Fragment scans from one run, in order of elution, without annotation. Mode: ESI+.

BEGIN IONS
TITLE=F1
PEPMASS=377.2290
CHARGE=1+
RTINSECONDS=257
257.1471 12
271.0950 12
317.2165 28
331.2282 13
333.2364 24
341.2344 16
359.1733 100
360.0853 29
367.8249 25
368.7594 10
END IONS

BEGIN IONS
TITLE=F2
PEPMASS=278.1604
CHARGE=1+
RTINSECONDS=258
115.1045 10
125.0732 9
129.1679 18
181.0276 12
197.1769 7
204.1782 22
215.0458 100
243.1190 36
260.1580 83
261.1756 53
END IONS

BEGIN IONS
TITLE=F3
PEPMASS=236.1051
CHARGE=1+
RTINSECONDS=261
138.1202 29
159.0447 100
173.1625 5
176.0899 2
190.1585 4
194.2056 2
208.2399 2
217.1680 4
218.1658 21
219.0702 20
END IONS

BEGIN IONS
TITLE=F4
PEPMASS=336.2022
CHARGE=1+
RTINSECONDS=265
97.1050 14
115.1089 24
123.1280 44
201.2093 23
243.2220 14
261.1991 17
291.2386 34
301.1972 30
318.2938 100
319.2544 90
END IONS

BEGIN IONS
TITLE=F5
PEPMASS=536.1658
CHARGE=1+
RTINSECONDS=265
149.0450 48
167.0556 16
221.0844 9
223.0636 10
281.0515 53
299.0620 100
341.0179 8
344.9766 19
359.0288 16
415.0368 45
END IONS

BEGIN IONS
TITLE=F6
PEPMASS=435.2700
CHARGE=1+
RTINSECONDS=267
98.9843 100
106.8859 5
123.0428 6
181.0840 7
197.0765 7
210.9505 7
212.9488 5
229.1003 5
396.9091 4
409.6602 5
END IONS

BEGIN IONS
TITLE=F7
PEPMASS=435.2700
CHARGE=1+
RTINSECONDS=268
187.0616 28
320.8629 14
322.9624 67
324.9235 22
329.2261 14
361.1975 14
377.1082 16
399.1767 16
417.3739 100
418.1634 25
END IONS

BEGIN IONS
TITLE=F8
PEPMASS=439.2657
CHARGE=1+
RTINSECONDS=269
279.2047 17
339.3044 18
351.2754 52
379.2526 73
381.2701 52
383.1639 19
395.3369 34
421.3308 100
422.3255 52
430.2985 46
END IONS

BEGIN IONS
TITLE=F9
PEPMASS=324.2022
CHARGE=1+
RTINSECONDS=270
109.1371 51
120.9714 46
140.1435 100
173.0781 53
176.8239 51
188.0664 61
233.0207 62
306.1754 73
306.2037 49
END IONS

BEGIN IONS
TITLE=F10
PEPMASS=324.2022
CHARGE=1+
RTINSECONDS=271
164.1599 8
193.1035 11
249.1312 17
251.1275 9
265.0656 13
266.2857 9
288.3351 18
289.2227 22
306.2722 100
307.2771 38
END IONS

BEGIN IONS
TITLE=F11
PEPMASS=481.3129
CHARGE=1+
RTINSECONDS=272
156.9992 21
353.3037 15
369.2336 54
387.2015 46
405.1550 39
423.3567 10
463.1841 38
464.2498 10
472.8343 100
473.4439 21
END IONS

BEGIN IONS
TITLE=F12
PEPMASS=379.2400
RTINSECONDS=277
273.2188 8
291.2525 17
315.2555 8
319.1595 11
321.2332 7
333.3532 17
343.2049 14
361.2426 100
362.1574 41
370.8539 16
END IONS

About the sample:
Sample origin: Homo sapiens
Mass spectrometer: LTQ Orbitrap Velos
Study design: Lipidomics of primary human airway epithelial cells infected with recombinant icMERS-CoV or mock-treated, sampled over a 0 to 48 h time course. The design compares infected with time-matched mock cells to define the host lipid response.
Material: primary human airway epithelial cells
Treatment: icMERS-CoV infection
Extract: MPLEx chloroform/methanol, lipid phase
Method: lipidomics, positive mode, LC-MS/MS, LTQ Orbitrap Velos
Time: 36 h
Title: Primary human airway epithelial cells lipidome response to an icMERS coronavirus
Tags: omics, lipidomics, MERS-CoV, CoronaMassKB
